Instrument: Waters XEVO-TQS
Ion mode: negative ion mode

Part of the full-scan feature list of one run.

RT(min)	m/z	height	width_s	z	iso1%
9.35	208.576	2.0e6	111	-	-
9.40	95.000	5.6e6	90	-	-
9.40	94.808	5.5e6	79	-	-
9.40	94.616	5.2e6	47	-	-
9.40	95.064	5.1e6	148	-	-
9.40	173.172	3.2e6	26	-	-
9.40	209.088	1.8e6	18	-	-
9.44	154.798	2.3e6	69	-	-
9.44	154.670	1.8e6	53	-	-
9.49	119.137	2.6e6	18	-	-
9.49	119.265	1.9e6	47	-	-
9.53	172.468	2.7e6	18	-	-
9.53	77.009	2.5e6	24	-	-
9.53	76.689	2.4e6	21	-	-
9.53	233.096	2.0e6	45	-	-
9.53	76.817	2.0e6	16	-	-
9.53	269.074	1.9e6	11	-	-
9.53	632.540	1.9e6	45	-	-
9.53	76.625	1.8e6	29	-	-
9.62	94.936	5.7e6	119	-	-
9.62	118.945	3.2e6	24	-	-
9.62	154.990	2.4e6	18	-	-
9.66	94.488	2.9e6	69	-	-
9.66	118.689	1.9e6	187	-	-
9.71	76.753	2.3e6	40	-	-
9.71	118.881	2.1e6	63	-	-
9.71	241.034	1.8e6	55	-	-
9.75	196.668	1.9e6	29	-	-
9.79	267.282	2.0e6	21	-	-
9.84	264.913	2.7e6	69	-	-
9.88	256.462	2.4e6	24	-	-
9.88	284.374	1.8e6	18	-	-
9.93	77.073	2.1e6	50	-	-
9.93	76.881	1.9e6	84	-	-
9.97	256.526	1.9e6	21	-	-
10.01	264.721	2.4e6	50	-	-
10.06	265.105	3.1e6	18	-	-
10.06	172.468	2.2e6	18	-	-
10.14	119.009	2.3e6	76	-	-
10.14	76.561	2.2e6	58	-	-
10.14	76.817	1.9e6	47	-	-
10.19	283.734	2.5e6	66	-	-
10.19	479.427	2.3e6	18	-	-
10.19	479.363	1.8e6	90	-	-
10.23	264.785	3.4e6	11	-	-
10.23	255.758	2.7e6	18	-	-
10.23	451.710	2.6e6	32	-	-
10.23	284.118	2.0e6	18	-	-
10.23	133.927	1.8e6	71	-	-
10.28	451.518	3.6e6	24	-	-
10.28	267.089	2.7e6	16	-	-
10.28	264.849	2.6e6	145	-	-
10.32	449.597	3.7e6	11	-	-
10.32	114.592	2.6e6	47	-	-
10.32	266.513	1.9e6	16	-	-
10.36	118.625	1.9e6	82	-	-
10.41	256.078	3.3e6	21	-	-
10.41	479.171	3.2e6	21	-	-
10.41	118.817	2.5e6	13	-	-
10.41	267.218	1.8e6	34	-	-
10.45	478.531	3.9e6	111	-	-
10.45	265.169	2.5e6	18	-	-
10.45	292.825	2.3e6	34	-	-
10.45	266.769	2.1e6	47	-	-
10.50	265.297	2.5e6	69	-	-
10.54	256.334	3.5e6	24	-	-
10.54	252.941	2.1e6	21	-	-
10.54	283.990	1.9e6	169	-	-
10.58	284.182	3.0e6	40	-	-
10.58	479.107	2.7e6	47	-	-
10.58	256.270	2.7e6	66	-	-
10.58	134.951	1.8e6	34	-	-
10.63	119.137	2.8e6	26	-	-
10.67	266.705	1.8e6	45	-	-
10.67	136.872	1.8e6	18	-	-
10.72	451.646	2.5e6	119	-	-
10.72	133.799	2.1e6	55	-	-
10.72	284.310	1.8e6	66	-	-
10.76	478.787	2.6e6	126	-	-
10.76	152.109	2.0e6	13	-	-
10.76	264.657	2.0e6	97	-	-
10.76	256.526	1.9e6	34	-	-
10.76	366.827	1.8e6	24	-	-
10.76	134.119	1.8e6	82	-	-
10.80	265.361	2.0e6	84	-	-
10.85	283.670	2.3e6	63	-	-
10.85	479.043	2.0e6	211	-	-
10.85	152.237	1.8e6	45	-	-
10.89	450.686	5.8e6	153	-	-
10.89	451.390	3.9e6	47	-	-
10.89	58.442	1.9e6	53	-	-
10.89	134.055	1.9e6	76	-	-
10.94	477.891	4.2e6	211	-	-
10.94	284.502	1.9e6	26	-	-
10.94	479.491	1.8e6	105	-	-
10.98	284.438	2.2e6	45	-	-
10.98	118.817	2.0e6	53	-	-
11.02	256.462	2.0e6	55	-	-
11.07	135.975	1.8e6	26	-	-
11.07	266.449	1.8e6	29	-	-
11.07	284.054	1.8e6	95	-	-
11.11	141.225	3.6e6	18	-	-
11.11	498.439	2.1e6	24	-	-
11.20	265.233	2.1e6	13	-	-
11.20	227.206	1.9e6	82	-	-
11.20	479.619	1.8e6	29	-	-
11.24	452.030	2.9e6	29	-	-
11.24	255.886	2.8e6	26	-	-
11.24	293.081	2.3e6	58	-	-
11.29	478.595	4.5e6	61	-	-
11.29	283.862	1.9e6	174	-	-
11.29	284.374	1.9e6	92	-	-
11.29	478.851	1.9e6	145	-	-
11.29	93.208	1.8e6	142	-	-
11.29	268.882	1.8e6	124	-	-
11.33	477.763	4.7e6	13	-	-
11.33	92.888	2.2e6	45	-	-
11.33	114.528	2.0e6	45	-	-
11.37	114.720	3.1e6	16	-	-
11.37	151.789	2.1e6	134	-	-
11.37	269.010	2.1e6	66	-	-
11.37	240.842	1.9e6	18	-	-
11.42	284.246	2.2e6	53	-	-
11.42	140.521	1.8e6	18	-	-
11.55	255.630	3.5e6	92	-	-
11.55	249.036	2.0e6	37	-	-
11.55	227.142	1.9e6	40	-	-
11.55	172.660	1.9e6	47	-	-
11.59	449.661	4.4e6	153	-	-
11.64	255.822	2.5e6	32	-	-
11.64	274.964	1.9e6	18	-	-
11.68	451.326	3.8e6	53	-	-
11.68	269.074	2.3e6	18	-	-
11.68	93.080	2.2e6	32	-	-
11.68	172.980	1.8e6	21	-	-
11.77	119.073	2.2e6	13	-	-
11.77	280.981	1.9e6	29	-	-
11.77	146.731	1.8e6	26	-	-
11.81	265.233	2.0e6	37	-	-
11.81	116.897	2.0e6	71	-	-
11.81	201.086	1.8e6	13	-	-
11.86	267.025	2.6e6	37	-	-
11.86	266.961	2.4e6	45	-	-
11.86	478.915	2.0e6	134	-	-
11.86	266.641	1.8e6	84	-	-
11.90	265.297	1.9e6	45	-	-
11.90	137.064	1.9e6	158	-	-
11.90	135.655	1.8e6	40	-	-
11.95	256.206	3.3e6	13	-	-
11.99	255.694	3.0e6	29	-	-
11.99	156.975	2.1e6	100	-	-
12.08	267.154	2.0e6	18	-	-
12.08	479.555	1.9e6	34	-	-
12.08	479.107	1.8e6	90	-	-
12.12	116.833	1.8e6	53	-	-
12.21	451.262	3.5e6	42	-	-
12.21	283.798	2.9e6	32	-	-
12.25	136.808	2.1e6	21	-	-
12.30	478.723	3.7e6	13	-	-
12.30	151.853	2.2e6	58	-	-
12.30	156.719	2.1e6	71	-	-
12.34	217.347	4.5e6	90	-	-
12.34	216.386	2.8e6	53	-	-
12.34	498.503	2.4e6	24	-	-
12.34	200.894	1.8e6	90	-	-
12.34	136.936	1.8e6	42	-	-
12.34	93.080	1.8e6	18	-	-
12.38	478.979	2.1e6	26	-	-
12.38	180.471	1.8e6	42	-	-
12.43	151.917	2.5e6	45	-	-
12.43	267.218	1.9e6	21	-	-
12.47	478.659	4.4e6	24	-	-
12.47	61.579	4.2e6	134	-	-
12.47	114.592	2.4e6	29	-	-
12.47	201.022	1.9e6	76	-	-
12.47	134.055	1.9e6	29	-	-
12.47	217.795	1.9e6	29	-	-
12.52	175.029	1.9e6	87	-	-
12.52	200.829	1.8e6	87	-	-
12.56	151.725	2.4e6	37	-	-
12.56	136.168	1.8e6	24	-	-
12.65	200.765	2.1e6	32	-	-
12.69	151.981	3.2e6	32	-	-
12.69	256.398	3.2e6	18	-	-
12.69	282.582	2.5e6	21	-	-
12.69	135.783	2.2e6	87	-	-
12.74	147.051	2.8e6	13	-	-
12.74	115.168	2.4e6	16	-	-
12.74	146.795	2.3e6	11	-	-
12.74	284.118	2.0e6	42	-	-
12.74	170.676	1.8e6	18	-	-
12.82	283.606	3.8e6	24	-	-
12.82	422.008	2.2e6	16	-	-
12.82	201.214	1.9e6	53	-	-
12.82	168.947	1.8e6	40	-	-
12.87	216.707	9.2e6	158	-	-
12.87	158.832	2.6e6	40	-	-
12.87	284.374	1.9e6	63	-	-
12.91	217.219	1.0e7	97	-	-
12.91	141.289	4.6e6	16	-	-
12.91	200.958	2.1e6	82	-	-
12.91	137.960	1.9e6	26	-	-
12.91	116.769	1.9e6	90	-	-
12.96	178.422	4.5e6	11	-	-
12.96	92.695	2.1e6	224	-	-
12.96	117.089	1.9e6	63	-	-
12.96	115.232	1.8e6	103	-	-
13.00	217.411	2.7e6	29	-	-
13.00	241.226	2.6e6	11	-	-
13.00	255.950	2.5e6	55	-	-
13.00	200.701	2.1e6	82	-	-
13.04	172.980	2.2e6	50	-	-
13.04	201.086	2.1e6	21	-	-
13.04	267.154	1.8e6	132	-	-
13.09	479.235	2.1e6	63	-	-
13.09	89.174	1.9e6	40	-	-
13.13	498.567	3.4e6	29	-	-
13.13	632.284	2.2e6	18	-	-
13.13	152.173	2.2e6	13	-	-
13.13	158.768	1.9e6	121	-	-
13.13	498.247	1.8e6	50	-	-
13.17	450.814	3.9e6	87	-	-
13.17	93.144	2.1e6	47	-	-
13.22	216.450	6.3e6	34	-	-
13.22	116.897	2.5e6	42	-	-
13.22	499.207	1.8e6	24	-	-
13.22	268.818	1.8e6	34	-	-
13.22	266.705	1.8e6	74	-	-
13.26	451.006	3.6e6	13	-	-
13.26	147.051	2.4e6	84	-	-
13.26	477.635	2.2e6	71	-	-
13.26	147.179	1.8e6	45	-	-
13.31	479.427	1.9e6	74	-	-
13.35	216.514	8.3e6	87	-	-
13.35	171.124	2.1e6	66	-	-
13.39	241.098	2.1e6	24	-	-
13.44	172.020	3.5e6	55	-	-
13.44	267.025	1.9e6	18	-	-
13.44	267.218	1.8e6	50	-	-
13.44	172.276	1.8e6	50	-	-
13.48	172.724	3.1e6	53	-	-
13.48	146.987	2.0e6	45	-	-
13.53	479.491	2.0e6	87	-	-
13.53	201.150	2.0e6	179	-	-
13.53	116.576	1.9e6	16	-	-
13.53	248.972	1.8e6	40	-	-
13.57	135.079	2.4e6	26	-	-
13.57	292.889	1.9e6	26	-	-
13.57	136.936	1.8e6	82	-	-
13.61	168.755	2.2e6	55	-	-
13.61	137.192	2.1e6	119	-	-
13.66	256.462	2.9e6	18	-	-
13.66	173.172	2.5e6	42	-	-
13.66	265.041	2.2e6	47	-	-
13.66	168.691	1.9e6	55	-	-
13.66	119.137	1.8e6	29	-	-
13.70	165.234	2.3e6	18	-	-
13.70	159.024	1.9e6	66	-	-
13.70	499.143	1.9e6	45	-	-
13.70	151.661	1.9e6	74	-	-
13.75	114.656	2.7e6	40	-	-
13.75	116.704	2.1e6	29	-	-
13.75	264.785	1.9e6	32	-	-
13.79	88.918	2.2e6	16	-	-
13.79	174.837	2.2e6	11	-	-
13.79	168.819	2.1e6	18	-	-
13.83	172.596	2.1e6	32	-	-
13.88	284.374	1.8e6	79	-	-
13.88	171.508	1.8e6	124	-	-
13.92	134.887	3.3e6	29	-	-
13.92	172.660	3.3e6	11	-	-
13.92	265.105	2.3e6	42	-	-
13.92	265.233	2.1e6	34	-	-
13.92	135.975	1.8e6	84	-	-
13.97	173.108	2.3e6	66	-	-
13.97	172.532	2.1e6	26	-	-
14.01	140.457	1.8e6	63	-	-
14.05	240.970	1.9e6	47	-	-
14.05	200.701	1.9e6	47	-	-
14.10	117.089	2.1e6	58	-	-
14.10	451.646	2.0e6	95	-	-
14.10	479.555	2.0e6	26	-	-
14.14	284.246	2.2e6	129	-	-
14.14	478.851	2.2e6	16	-	-
14.14	266.641	2.2e6	103	-	-
14.14	135.911	1.9e6	26	-	-
14.18	119.009	2.5e6	45	-	-
14.18	146.859	2.4e6	37	-	-
14.36	135.783	2.0e6	29	-	-
14.36	93.336	1.8e6	26	-	-
14.45	216.386	2.4e6	37	-	-
14.45	478.787	2.4e6	11	-	-
14.54	171.828	2.8e6	34	-	-
14.54	152.237	2.7e6	82	-	-
14.54	172.340	2.1e6	21	-	-
14.54	168.947	2.0e6	34	-	-
14.58	172.916	2.7e6	21	-	-
14.62	170.548	2.2e6	45	-	-
14.71	255.886	3.1e6	18	-	-
14.80	173.108	2.2e6	21	-	-
